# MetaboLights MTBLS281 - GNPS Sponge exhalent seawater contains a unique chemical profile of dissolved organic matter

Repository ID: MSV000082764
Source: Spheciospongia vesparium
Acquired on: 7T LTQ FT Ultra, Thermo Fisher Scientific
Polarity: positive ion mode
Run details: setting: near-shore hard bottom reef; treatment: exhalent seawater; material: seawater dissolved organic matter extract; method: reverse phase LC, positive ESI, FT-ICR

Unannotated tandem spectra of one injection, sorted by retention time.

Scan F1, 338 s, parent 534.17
301.258 (5) 330.066 (5) 434.004 (6) 454.120 (4) 455.058 (3) 460.253 (5) 461.985 (3) 469.376 (4) 470.763 (4) 471.279 (8) 472.262 (11) 473.228 (4) 474.128 (5) 480.198 (4) 488.196 (13) 489.335 (6) 490.212 (14) 491.360 (8) 492.913 (4) 494.603 (3) 497.666 (9) 498.304 (13) 498.927 (17) 503.123 (6) 515.308 (38) 516.136 (100) 517.137 (31) 525.434 (3)

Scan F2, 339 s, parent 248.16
124.019 (5) 136.071 (14) 148.026 (4) 159.085 (8) 160.129 (5) 165.948 (4) 177.187 (10) 188.113 (4) 189.102 (14) 190.047 (5) 192.198 (5) 197.938 (4) 201.156 (5) 202.170 (10) 203.098 (41) 204.144 (15) 205.050 (4) 206.168 (9) 206.930 (2) 212.142 (7) 213.228 (4) 216.097 (7) 218.191 (3) 219.033 (16) 220.083 (8) 230.112 (100) 231.004 (34) 238.861 (6)

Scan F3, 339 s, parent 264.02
164.077 (5) 174.149 (3) 174.979 (3) 178.146 (8) 189.236 (3) 190.016 (10) 200.965 (4) 202.175 (5) 202.959 (4) 204.162 (9) 205.030 (3) 217.039 (5) 218.018 (16) 219.065 (8) 220.009 (15) 220.959 (4) 222.009 (11) 228.233 (4) 229.166 (3) 231.007 (3) 232.147 (10) 233.004 (5) 234.279 (4) 235.119 (3) 236.067 (9) 245.079 (25) 246.063 (100) 246.928 (78)

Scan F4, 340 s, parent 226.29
98.003 (4) 112.112 (2) 126.067 (3) 150.070 (3) 152.129 (3) 156.000 (3) 162.192 (3) 166.144 (6) 167.124 (2) 170.058 (4) 180.033 (13) 180.933 (7) 182.057 (5) 184.136 (7) 184.839 (6) 190.017 (4) 194.156 (6) 196.806 (4) 198.121 (9) 198.968 (3) 208.075 (100) 208.976 (14)

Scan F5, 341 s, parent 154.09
80.878 (9) 81.951 (2) 85.926 (7) 94.944 (13) 96.009 (4) 98.010 (4) 108.047 (5) 109.017 (4) 109.950 (4) 110.918 (5) 111.949 (100) 113.051 (5) 121.963 (6) 125.983 (54) 127.042 (2) 135.991 (60) 136.926 (7)

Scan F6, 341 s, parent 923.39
262.169 (5) 302.144 (7) 329.117 (3) 391.314 (6) 534.312 (6) 612.233 (4) 630.119 (11) 631.200 (4) 701.994 (4) 710.756 (3) 719.151 (100) 720.193 (20) 758.035 (3) 879.046 (2) 904.653 (4) 905.217 (4)

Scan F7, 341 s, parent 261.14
85.958 (21) 132.053 (76) 150.130 (4) 156.132 (18) 157.077 (6) 163.068 (4) 173.134 (10) 174.050 (4) 179.060 (5) 187.143 (5) 197.915 (4) 200.958 (10) 203.082 (5) 204.070 (5) 205.158 (7) 214.967 (20) 216.144 (6) 217.070 (25) 218.137 (13) 219.038 (97) 224.948 (7) 229.152 (11) 230.079 (5) 233.030 (19) 242.184 (5) 243.083 (100) 244.048 (54) 247.095 (4)

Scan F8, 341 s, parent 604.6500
311.079 (5) 344.686 (4) 431.233 (4) 435.233 (7) 459.050 (6) 500.505 (6) 504.997 (5) 506.220 (7) 513.971 (4) 524.298 (6) 540.127 (6) 542.352 (16) 543.357 (12) 545.302 (4) 550.377 (6) 551.149 (9) 559.356 (14) 560.227 (17) 561.136 (10) 567.662 (7) 568.201 (23) 568.920 (26) 570.207 (7) 572.173 (5) 573.169 (5) 586.155 (100) 587.233 (68) 594.838 (7)

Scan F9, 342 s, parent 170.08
81.873 (8) 109.881 (28) 110.843 (5) 114.049 (4) 123.960 (8) 124.959 (2) 125.994 (3) 127.897 (100) 138.012 (11) 141.931 (20) 151.943 (93) 153.017 (6)

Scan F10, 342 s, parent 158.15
56.939 (3) 84.914 (2) 87.991 (3) 98.093 (6) 100.012 (2) 101.969 (100) 106.892 (9) 112.004 (5) 113.012 (4) 113.917 (3) 115.032 (2) 115.958 (18) 116.852 (36) 125.965 (7) 129.990 (9) 139.981 (21) 140.987 (5)

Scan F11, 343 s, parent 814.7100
295.226 (6) 400.387 (6) 425.266 (6) 437.258 (6) 471.394 (6) 476.091 (5) 498.831 (5) 529.262 (9) 584.312 (6) 624.224 (10) 691.437 (6) 697.645 (8) 700.978 (6) 713.950 (7) 718.864 (14) 719.933 (7) 722.850 (6) 736.140 (6) 750.972 (6) 752.150 (10) 753.339 (22) 770.085 (24) 770.743 (7) 774.485 (13) 777.974 (7) 796.087 (100) 796.661 (12) 797.263 (13)

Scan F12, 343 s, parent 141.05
66.892 (3) 70.938 (4) 81.005 (17) 81.924 (3) 84.903 (9) 94.946 (18) 96.896 (5) 97.969 (9) 98.881 (34) 108.867 (89) 111.000 (3) 112.920 (26) 122.904 (100) 124.058 (6) 125.892 (2)

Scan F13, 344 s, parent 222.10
69.910 (3) 72.889 (4) 87.962 (17) 98.089 (4) 101.997 (12) 104.910 (3) 116.037 (9) 129.975 (16) 139.819 (2) 143.957 (2) 146.922 (5) 148.025 (100) 150.018 (3) 158.074 (4) 162.016 (5) 163.992 (5) 166.076 (3) 175.117 (3) 175.974 (8) 178.048 (10) 179.073 (6) 179.980 (13) 189.894 (3) 193.088 (3) 194.114 (10) 203.071 (11) 204.061 (65) 205.021 (5)

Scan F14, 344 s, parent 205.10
159.043 (4) 163.108 (7) 177.054 (8) 187.088 (14) 187.989 (100)

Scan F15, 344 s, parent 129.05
67.026 (2) 68.972 (2) 82.895 (35) 86.052 (3) 86.920 (39) 87.903 (9) 96.903 (43) 100.950 (23) 101.899 (10) 110.923 (100) 111.901 (13)

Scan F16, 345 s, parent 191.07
95.093 (5) 105.018 (4) 106.978 (3) 108.920 (15) 117.106 (3) 119.091 (4) 120.907 (9) 122.882 (6) 131.048 (6) 132.937 (5) 134.933 (17) 143.110 (3) 144.975 (18) 146.022 (7) 146.909 (9) 148.046 (10) 148.961 (72) 149.864 (16) 158.912 (5) 162.015 (9) 162.993 (64) 163.987 (3) 172.108 (3) 172.961 (100) 174.016 (9) 176.088 (5) 182.205 (4) 182.883 (3)

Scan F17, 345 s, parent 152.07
81.876 (2) 82.942 (79) 95.983 (4) 109.996 (100) 110.907 (13) 124.014 (14) 134.030 (30) 134.974 (4)

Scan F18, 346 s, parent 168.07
94.909 (6) 112.013 (3) 123.967 (2) 125.949 (100) 136.050 (3) 140.030 (8) 149.956 (46) 151.021 (2) 168.073 (17)

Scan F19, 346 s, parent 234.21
152.027 (3) 156.103 (11) 174.053 (100) 188.003 (5) 190.088 (2) 192.050 (8) 202.060 (2) 206.069 (6) 216.119 (19) 216.951 (3)

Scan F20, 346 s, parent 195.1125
88.909 (5) 107.104 (2) 107.914 (7) 109.046 (4) 110.907 (5) 121.111 (2) 124.041 (2) 124.950 (5) 127.035 (2) 133.075 (6) 134.936 (11) 135.970 (6) 136.970 (4) 138.079 (7) 138.996 (7) 149.046 (20) 150.162 (3) 151.056 (29) 152.049 (6) 153.064 (32) 154.010 (3) 163.050 (8) 164.073 (2) 165.047 (3) 167.030 (25) 175.938 (3) 177.062 (100) 177.998 (8)

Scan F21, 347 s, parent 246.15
108.063 (7) 134.154 (4) 150.026 (4) 160.134 (7) 164.058 (6) 170.067 (6) 171.151 (5) 173.024 (4) 174.163 (6) 178.044 (8) 184.143 (10) 186.046 (19) 187.084 (20) 188.156 (6) 190.125 (8) 200.078 (24) 201.165 (9) 202.084 (23) 203.167 (8) 204.107 (26) 205.069 (24) 210.072 (6) 211.194 (3) 213.988 (7) 218.100 (25) 228.080 (100) 229.135 (24) 231.031 (74)

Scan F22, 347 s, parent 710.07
355.044 (8) 360.258 (10) 414.223 (9) 427.979 (9) 501.127 (12) 534.352 (10) 580.213 (11) 592.178 (8) 598.995 (21) 624.311 (8) 629.997 (11) 634.317 (12) 635.436 (8) 645.117 (8) 647.077 (9) 648.218 (23) 650.190 (21) 656.152 (12) 665.157 (29) 666.264 (35) 673.151 (22) 674.238 (21) 675.207 (9) 677.419 (8) 691.269 (64) 692.199 (100) 693.274 (20) 701.604 (9)

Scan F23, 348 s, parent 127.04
81.956 (2) 83.012 (3) 84.926 (13) 94.882 (10) 97.932 (5) 98.933 (10) 108.934 (100) 109.938 (4)

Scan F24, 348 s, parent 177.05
92.977 (3) 95.025 (4) 104.907 (3) 106.939 (5) 108.898 (9) 110.028 (4) 119.044 (3) 120.955 (16) 130.972 (22) 132.908 (10) 133.916 (7) 134.930 (40) 136.074 (2) 145.014 (4) 147.952 (5) 148.996 (100) 150.058 (3) 158.988 (90) 160.002 (4) 162.174 (3) 168.033 (4)

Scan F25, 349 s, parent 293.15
135.062 (4) 153.131 (3) 154.092 (6) 160.036 (2) 177.141 (3) 204.070 (4) 205.025 (3) 220.197 (3) 230.179 (3) 231.198 (7) 232.114 (3) 233.142 (7) 234.234 (4) 235.212 (3) 246.150 (4) 247.097 (15) 248.240 (3) 249.119 (16) 251.073 (3) 257.206 (6) 258.103 (2) 261.068 (6) 263.100 (31) 265.134 (13) 274.204 (12) 275.046 (100) 276.106 (17) 284.154 (3)

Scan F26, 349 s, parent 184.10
98.017 (4) 101.897 (3) 111.031 (3) 112.035 (5) 114.025 (3) 123.992 (17) 125.113 (5) 126.094 (3) 128.157 (4) 137.086 (3) 138.056 (37) 139.971 (4) 142.008 (100) 151.966 (15) 156.032 (30) 166.031 (65) 166.905 (8)

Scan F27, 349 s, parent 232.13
109.149 (2) 121.988 (3) 136.161 (3) 149.911 (3) 157.008 (2) 158.153 (5) 160.106 (2) 161.080 (3) 162.162 (2) 163.941 (9) 172.044 (4) 173.157 (6) 174.089 (8) 176.014 (4) 186.044 (14) 187.159 (6) 188.174 (10) 189.100 (6) 190.054 (31) 196.249 (5) 199.130 (2) 200.050 (12) 202.190 (2) 204.159 (30) 214.136 (100) 214.945 (14) 217.052 (11)

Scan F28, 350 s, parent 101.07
55.035 (5) 55.937 (12) 58.042 (7) 72.931 (44) 73.958 (27) 82.930 (100) 84.022 (37)

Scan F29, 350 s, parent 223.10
69.981 (2) 87.922 (28) 88.900 (4) 115.991 (4) 130.009 (15) 130.974 (2) 146.978 (4) 147.971 (100) 149.031 (17) 158.035 (4) 162.021 (5) 163.051 (3) 177.007 (2) 180.020 (8) 181.000 (2) 204.076 (30) 205.080 (16)

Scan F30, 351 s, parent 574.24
463.069 (2) 494.153 (100) 512.129 (3) 520.739 (2) 529.433 (2) 530.187 (2) 537.791 (3) 538.547 (3) 542.995 (8) 555.320 (5) 556.115 (17) 557.042 (11) 564.381 (2)
